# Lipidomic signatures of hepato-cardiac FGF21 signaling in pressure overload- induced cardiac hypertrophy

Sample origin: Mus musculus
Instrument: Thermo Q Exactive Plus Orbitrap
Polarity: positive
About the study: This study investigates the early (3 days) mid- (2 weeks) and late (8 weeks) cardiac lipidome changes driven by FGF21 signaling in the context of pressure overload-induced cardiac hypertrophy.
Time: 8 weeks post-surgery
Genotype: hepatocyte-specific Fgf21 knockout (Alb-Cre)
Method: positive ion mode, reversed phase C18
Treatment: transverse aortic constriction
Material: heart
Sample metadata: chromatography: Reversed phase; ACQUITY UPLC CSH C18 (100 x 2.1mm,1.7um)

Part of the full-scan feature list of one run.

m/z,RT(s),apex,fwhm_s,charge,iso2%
163.0869,880,6.7e5,31,-,-
310.2126,882,5.8e5,9,-,-
223.1555,884,7.2e5,49,-,-
170.1371,884,7.2e5,148,-,-
236.1397,884,6.4e5,25,-,-
307.2129,886,8.2e5,60,-,-
255.1816,887,6.1e5,14,-,-
209.1762,889,6.1e5,7,-,-
193.0974,891,6.8e5,23,-,-
160.0970,891,6.2e5,27,-,-
171.1131,891,6.2e5,15,-,-
305.2450,891,6.1e5,16,-,-
317.2451,893,6.6e5,56,-,-
252.1788,895,7.9e5,31,-,-
183.1213,898,7.8e5,269,-,-
259.1654,898,6.6e5,25,-,-
284.1969,902,7.0e5,36,-,-
157.0973,904,6.0e5,29,-,-
924.6481,907,7.7e5,47,-,-
213.1680,909,8.4e5,248,-,-
212.1476,909,8.1e5,120,-,-
310.2239,909,7.4e5,38,-,-
193.1612,909,6.9e5,16,-,-
159.0919,911,8.0e5,425,-,-
223.1554,911,7.3e5,16,-,-
280.2382,911,6.2e5,16,-,-
200.1839,913,7.1e5,41,-,-
178.1592,916,8.5e5,439,-,-
285.1809,922,8.4e5,114,-,-
279.1816,922,7.0e5,37,-,-
236.2121,922,6.9e5,23,-,-
152.1436,922,6.7e5,38,-,-
705.5200,924,9.7e5,357,-,-
252.1788,924,8.5e5,34,-,-
396.3323,924,7.5e5,67,-,-
571.4148,925,7.6e5,40,-,-
276.2263,925,7.6e5,18,-,-
284.2122,925,7.5e5,11,-,-
173.1077,927,8.3e5,402,-,-
228.1344,927,6.9e5,20,-,-
154.1422,932,7.9e5,371,-,-
255.1815,938,7.5e5,45,-,-
209.1844,940,1.0e6,335,-,-
245.1942,940,8.7e5,126,-,-
291.2372,940,8.0e5,18,-,-
275.1755,940,7.5e5,92,-,-
211.1555,940,7.3e5,18,-,-
661.4937,941,9.6e5,357,-,-
269.1761,941,6.5e5,16,-,-
178.1592,949,8.0e5,7,-,-
209.1762,949,7.0e5,23,-,-
254.1499,954,8.9e5,237,-,-
221.2015,954,7.3e5,11,-,-
188.1647,954,6.7e5,16,-,-
193.1450,956,9.3e5,347,-,-
293.2452,956,8.8e5,20,-,-
340.3939,956,8.7e5,140,-,-
157.0973,956,7.5e5,39,-,-
159.1130,956,7.1e5,20,-,-
238.1439,959,8.2e5,470,-,-
346.2966,959,7.2e5,11,-,-
236.1398,959,6.7e5,16,-,-
202.1804,959,5.8e5,11,-,-
310.2125,961,6.4e5,16,-,-
224.1838,965,9.4e5,412,-,-
272.2121,968,6.7e5,18,-,-
224.1869,968,6.1e5,12,-,-
256.1656,970,6.9e5,21,-,-
308.1968,970,6.7e5,18,-,-
183.1573,974,6.8e5,16,-,-
185.2014,974,6.1e5,16,-,-
284.2122,975,8.1e5,23,-,-
168.1215,977,6.4e5,66,-,-
265.1660,979,6.8e5,20,-,-
257.1496,979,6.4e5,20,-,-
305.2223,981,6.7e5,12,-,-
159.1211,981,6.1e5,12,-,-
243.1857,983,9.5e5,203,-,-
157.1700,983,8.4e5,508,-,-
280.2382,983,7.1e5,12,-,-
297.2288,986,6.6e5,20,-,-
209.1762,988,7.7e5,52,-,-
155.1545,988,7.4e5,50,-,-
280.2212,988,6.9e5,21,-,-
284.1969,988,6.3e5,29,-,-
272.1970,990,7.2e5,34,-,-
279.1816,990,7.1e5,36,-,-
238.1994,990,6.2e5,12,-,-
159.1130,990,5.9e5,32,-,-
152.1436,991,7.0e5,46,-,-
221.2014,991,6.4e5,20,-,-
228.1344,993,8.3e5,158,-,-
163.1080,995,5.7e5,16,-,-
284.2525,998,6.4e5,11,-,-
323.2330,998,6.4e5,20,-,-
305.2450,1002,7.2e5,43,-,-
193.1612,1002,6.7e5,38,-,-
259.1654,1004,8.1e5,68,-,-
284.2122,1004,7.3e5,16,-,-
268.2383,1007,7.9e5,73,-,-
214.1188,1007,7.4e5,66,-,-
188.1647,1007,6.6e5,34,-,-
338.3418,1007,6.1e5,14,-,-
202.1804,1009,6.7e5,18,-,-
296.2445,1009,6.7e5,16,-,-
178.1076,1011,9.3e5,312,-,-
396.3322,1011,8.3e5,128,-,-
262.2027,1011,8.0e5,92,-,-
224.1869,1011,7.1e5,53,-,-
257.1497,1011,6.7e5,35,-,-
173.1077,1011,6.5e5,9,-,-
197.1845,1011,6.4e5,23,-,-
308.1968,1013,7.7e5,51,-,-
223.1553,1015,8.2e5,140,-,-
272.1758,1015,7.1e5,16,-,-
158.1370,1020,6.0e5,19,-,-
173.1287,1023,8.3e5,248,-,-
284.1970,1023,7.5e5,14,-,-
284.2525,1023,7.0e5,27,-,-
310.2125,1023,6.4e5,18,-,-
283.2380,1025,1.0e6,331,-,-
291.2373,1025,7.3e5,11,-,-
307.2492,1025,7.3e5,34,-,-
173.1077,1025,6.8e5,14,-,-
348.2952,1025,5.9e5,12,-,-
266.1976,1027,7.7e5,14,-,-
197.1844,1027,6.4e5,23,-,-
152.1265,1029,8.5e5,84,-,-
280.2212,1032,6.9e5,27,-,-
293.2460,1032,5.8e5,7,-,-
183.1573,1036,7.1e5,105,-,-
178.1592,1037,8.9e5,179,-,-
160.0970,1037,8.6e5,176,-,-
157.0973,1037,7.3e5,66,-,-
295.2492,1037,6.8e5,28,-,-
233.1287,1039,7.4e5,41,-,-
238.1439,1041,8.4e5,163,-,-
285.2173,1043,7.6e5,20,-,-
298.2125,1043,6.4e5,12,-,-
238.1994,1045,8.4e5,50,-,-
272.1969,1045,6.6e5,44,-,-
168.1214,1045,6.3e5,32,-,-
291.2372,1045,6.0e5,9,-,-
193.1531,1050,6.1e5,20,-,-
254.1499,1052,7.9e5,14,-,-
236.2121,1052,7.6e5,142,-,-
238.1799,1052,6.5e5,23,-,-
291.1703,1052,6.4e5,12,-,-
313.2121,1052,6.2e5,44,-,-
285.3345,1053,6.7e5,11,-,-
558.4027,1055,5.9e5,11,-,-
236.1949,1059,7.3e5,112,-,-
307.2378,1061,7.4e5,36,-,-
296.2444,1061,6.7e5,12,-,-
338.3417,1061,6.5e5,21,-,-
291.2372,1062,6.9e5,18,-,-
159.1129,1062,6.7e5,21,-,-
284.2121,1064,7.6e5,19,-,-
189.1317,1066,8.3e5,18,-,-
284.1968,1066,7.1e5,28,-,-
170.1371,1068,8.9e5,179,-,-
259.1653,1068,8.3e5,30,-,-
307.2491,1068,7.8e5,21,-,-
202.1076,1068,7.2e5,62,-,-
702.6233,1069,6.6e5,16,-,-
529.3678,1073,7.3e5,81,-,-
254.1499,1073,6.9e5,18,-,-
242.1499,1075,7.2e5,96,-,-
257.1496,1075,6.9e5,41,-,-
272.1758,1075,6.6e5,36,-,-
295.2491,1077,7.2e5,43,-,-
157.1700,1078,7.1e5,62,-,-
880.6217,1080,1.0e6,355,-,-
193.0974,1080,8.2e5,158,-,-
279.1815,1080,7.6e5,85,-,-
193.1611,1080,6.9e5,35,-,-
238.2011,1080,6.2e5,18,-,-
173.1076,1082,7.0e5,66,-,-
285.2172,1084,7.1e5,12,-,-
285.3344,1084,6.8e5,12,-,-
331.2605,1086,6.9e5,25,-,-
315.2544,1087,7.0e5,19,-,-
189.1025,1087,7.0e5,18,-,-
333.2838,1087,6.8e5,23,-,-
159.1211,1089,7.8e5,21,-,-
198.1128,1089,6.3e5,12,-,-
266.1976,1089,6.2e5,18,-,-
571.4147,1094,9.6e5,178,-,-
263.1391,1094,8.0e5,18,-,-
236.1949,1094,7.6e5,20,-,-
310.2124,1100,7.5e5,52,-,-
209.1762,1100,7.2e5,9,-,-
214.1187,1101,8.5e5,89,-,-
307.2379,1101,8.1e5,25,-,-
793.5722,1101,6.6e5,16,-,-
168.1215,1103,7.0e5,28,-,-
188.1647,1105,9.2e5,85,-,-
236.1397,1105,7.6e5,137,-,-
233.1286,1105,7.3e5,83,-,-
178.0865,1107,9.2e5,174,-,-
208.1527,1108,9.8e5,257,-,-
305.2449,1108,8.3e5,64,-,-
152.1435,1108,7.2e5,25,-,-
224.1869,1108,6.4e5,16,-,-
254.1499,1108,6.3e5,21,-,-
238.1074,1110,1.0e6,357,-,-
313.2121,1110,8.2e5,51,-,-
331.2604,1112,6.9e5,13,-,-
213.1680,1116,9.3e5,195,-,-
238.1799,1116,7.3e5,19,-,-
323.2441,1116,6.6e5,11,-,-
245.1942,1117,1.0e6,174,-,-
305.2223,1117,8.4e5,35,-,-
396.3322,1117,8.2e5,32,-,-
749.5462,1119,9.4e5,285,-,-
265.1658,1121,7.8e5,19,-,-
236.2121,1123,8.8e5,39,-,-
202.1076,1123,7.8e5,35,-,-
237.1236,1124,9.6e5,357,-,-
573.4410,1124,8.7e5,257,-,-
321.2172,1124,7.6e5,14,-,-
256.1656,1126,7.4e5,41,-,-
291.2371,1126,7.4e5,14,-,-
208.1698,1128,9.0e5,375,-,-
183.1212,1128,8.9e5,204,-,-
558.4025,1128,7.4e5,48,-,-
163.0868,1130,9.2e5,172,-,-
253.2103,1132,1.0e6,335,-,-
338.3417,1132,9.9e5,62,-,-
185.1731,1132,9.5e5,392,-,-
280.2211,1132,7.3e5,32,-,-
281.2223,1137,9.6e5,360,-,-
256.1656,1139,8.8e5,21,-,-
253.2274,1140,1.0e6,349,-,-
282.1924,1154,5.1e5,17,-,-
236.1837,1171,4.4e5,26,-,-
309.2171,1178,3.9e5,19,-,-
230.1864,1180,3.7e5,17,-,-
283.2379,1182,3.5e5,17,-,-
